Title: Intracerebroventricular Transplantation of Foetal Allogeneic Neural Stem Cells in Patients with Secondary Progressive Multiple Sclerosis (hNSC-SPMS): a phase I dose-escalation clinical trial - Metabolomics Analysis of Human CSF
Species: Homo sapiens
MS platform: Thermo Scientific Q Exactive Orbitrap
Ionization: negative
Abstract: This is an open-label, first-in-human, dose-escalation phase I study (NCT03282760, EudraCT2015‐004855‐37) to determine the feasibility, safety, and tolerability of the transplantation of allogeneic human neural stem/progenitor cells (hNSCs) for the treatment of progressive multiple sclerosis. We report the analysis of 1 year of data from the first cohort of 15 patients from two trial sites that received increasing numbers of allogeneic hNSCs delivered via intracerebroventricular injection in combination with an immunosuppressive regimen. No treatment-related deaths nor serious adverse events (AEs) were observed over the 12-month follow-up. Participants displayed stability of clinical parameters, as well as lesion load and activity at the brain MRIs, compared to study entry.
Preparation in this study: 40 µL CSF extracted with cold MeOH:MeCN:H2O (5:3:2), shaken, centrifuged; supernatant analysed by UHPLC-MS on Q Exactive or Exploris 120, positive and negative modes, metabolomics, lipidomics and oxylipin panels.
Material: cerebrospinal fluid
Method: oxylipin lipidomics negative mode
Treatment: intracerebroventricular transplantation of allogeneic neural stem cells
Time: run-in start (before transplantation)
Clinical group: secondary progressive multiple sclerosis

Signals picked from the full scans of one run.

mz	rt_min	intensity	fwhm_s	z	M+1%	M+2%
154.946	4.49	3.6e4	3	-	-	-
125.034	4.49	3.3e4	19	-	-	-
207.087	4.49	3.2e4	3	-	-	-
390.264	4.49	3.2e4	1	-	-	-
133.040	4.49	3.0e4	19	-	-	-
127.037	4.49	2.5e4	18	-	-	-
134.046	4.49	2.4e4	19	-	-	-
169.034	4.49	2.3e4	3	-	-	-
451.023	4.50	9.0e4	2	-	-	-
409.273	4.50	8.4e4	2	-	-	-
313.238	4.50	6.5e4	3	-	-	-
493.071	4.50	4.4e4	3	-	-	-
159.978	4.50	3.2e4	19	-	-	-
253.217	4.50	2.9e4	15	-	-	-
153.066	4.50	2.5e4	18	-	-	-
229.144	4.50	2.5e4	19	-	-	-
185.042	4.50	2.4e4	13	-	-	-
492.355	4.50	2.4e4	2	-	-	-
199.097	4.50	2.2e4	19	-	-	-
656.161	4.50	2.2e4	7	-	-	-
729.480	4.51	5.2e4	2	-	-	-
215.128	4.51	2.9e4	18	-	-	-
174.001	4.51	2.5e4	4	-	-	-
581.140	4.51	2.4e4	18	-	-	-
447.064	4.51	2.8e5	5	1	39	23
149.071	4.51	3.8e4	18	-	-	-
410.021	4.51	3.5e4	4	-	-	-
227.201	4.51	2.2e4	19	-	-	-
423.044	4.52	5.7e4	2	-	-	-
463.077	4.52	5.3e4	4	-	-	-
159.102	4.52	3.0e4	19	-	-	-
333.137	4.52	3.0e4	2	-	-	-
412.019	4.52	2.3e4	2	-	-	-
145.941	4.52	2.2e4	18	-	-	-
203.060	4.52	3.5e4	19	-	-	-
157.097	4.52	3.3e4	19	-	-	-
316.948	4.52	2.4e4	18	-	-	-
132.056	4.52	2.2e4	18	-	-	-
313.043	4.53	3.5e4	6	-	-	-
182.081	4.53	2.6e4	18	-	-	-
